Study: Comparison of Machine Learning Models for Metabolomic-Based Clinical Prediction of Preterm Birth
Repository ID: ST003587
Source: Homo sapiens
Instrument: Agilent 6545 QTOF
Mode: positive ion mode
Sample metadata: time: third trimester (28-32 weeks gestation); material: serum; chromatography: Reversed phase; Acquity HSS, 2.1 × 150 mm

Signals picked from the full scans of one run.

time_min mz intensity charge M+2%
3.58 226.143 7.2e2 - -
3.58 261.064 2.8e3 1 -
3.58 96.520 2.2e3 - -
3.58 226.015 2.1e3 - -
3.58 193.045 1.3e3 - -
3.58 215.022 1.1e3 - -
3.58 97.991 1.1e3 - -
3.58 95.049 9.9e2 - -
3.58 85.012 8.3e2 - -
3.58 106.027 7.7e2 - -
3.58 260.011 7.5e2 - -
3.58 457.140 7.2e2 - -
3.59 299.079 5.8e3 1 -
3.59 261.141 3.9e3 1 60
3.59 131.036 2.7e3 - -
3.59 299.145 2.2e3 - -
3.59 582.297 1.7e3 1 -
3.59 321.061 1.4e3 - -
3.59 479.122 1.4e3 - -
3.59 215.077 1.3e3 - -
3.59 198.112 7.7e2 - -
3.59 240.158 7.6e2 - -
3.59 195.149 6.8e2 - -
3.59 148.112 3.8e3 1 -
3.59 151.032 3.5e3 1 -
3.59 126.091 3.5e3 - -
3.59 543.288 1.8e3 - -
3.59 103.590 1.5e3 - -
3.59 56.964 7.3e2 - -
3.60 165.138 3.1e3 1 -
3.60 432.209 2.8e3 1 -
3.60 180.099 2.5e3 - -
3.60 56.049 8.7e2 - -
3.60 200.127 3.3e3 - -
3.60 180.063 1.5e3 - -
3.61 545.292 2.5e3 1 -
3.61 418.226 1.8e3 1 -
3.61 410.226 1.4e3 - -
3.61 298.125 1.3e3 - -
3.61 448.240 1.2e3 - -
3.61 347.136 9.0e2 - -
3.61 154.084 7.2e2 - -
3.61 211.057 7.0e2 - -
3.62 158.117 1.9e3 - -
3.62 617.313 2.0e3 1 -
3.62 132.102 1.0e3 - -
3.63 182.081 3.2e3 - -
3.63 303.139 2.5e3 1 -
3.63 345.150 2.3e3 - -
3.63 478.250 1.9e3 1 -
3.63 261.131 1.2e3 - -
3.63 216.123 1.2e3 - -
3.63 109.041 1.0e3 - -
3.63 194.079 8.1e2 - -
3.63 239.088 4.1e3 1 -
3.63 263.080 1.6e3 - -
3.63 208.094 1.2e3 - -
3.63 168.099 1.0e3 - -
3.63 515.281 9.1e2 - -
3.63 259.078 8.7e2 - -
3.63 174.091 7.4e2 - -
3.64 183.062 4.5e3 1 -
3.64 217.103 3.9e3 1 -
3.64 189.123 1.6e3 - -
3.64 275.136 7.5e2 - -
3.65 316.211 1.0e3 - -
3.65 556.308 7.2e2 - -
3.65 437.224 7.1e2 - -
3.66 413.214 1.5e3 - -
3.67 203.044 8.7e2 - -
3.67 185.104 1.1e3 - -
3.67 106.041 6.7e2 - -
3.68 198.083 3.4e3 2 -
3.68 133.065 1.1e3 - -
3.68 76.523 9.4e2 - -
3.68 125.535 9.0e2 - -
3.68 198.044 5.1e3 - -
3.68 117.549 2.6e3 - -
3.68 208.133 1.5e3 - -
3.68 311.127 1.0e3 - -
3.68 96.080 1.0e3 - -
3.68 153.578 9.4e2 - -
3.68 357.210 8.4e2 - -
3.68 282.100 7.9e2 - -
3.68 369.199 7.5e2 - -
3.69 232.154 9.6e2 - -
3.69 171.099 9.5e2 - -
3.69 124.006 7.1e2 - -
3.69 256.154 3.9e3 1 -
3.69 283.166 1.7e3 - -
3.69 219.083 1.0e3 - -
3.69 268.153 8.9e2 - -
3.70 255.170 2.6e3 - -
3.70 197.128 1.0e3 - -
3.70 184.097 2.2e3 - -
3.70 158.096 1.7e3 - -
3.70 340.137 7.2e2 - -
3.71 282.132 8.4e2 - -
3.71 300.200 7.1e2 - -
3.72 137.559 1.3e3 - -
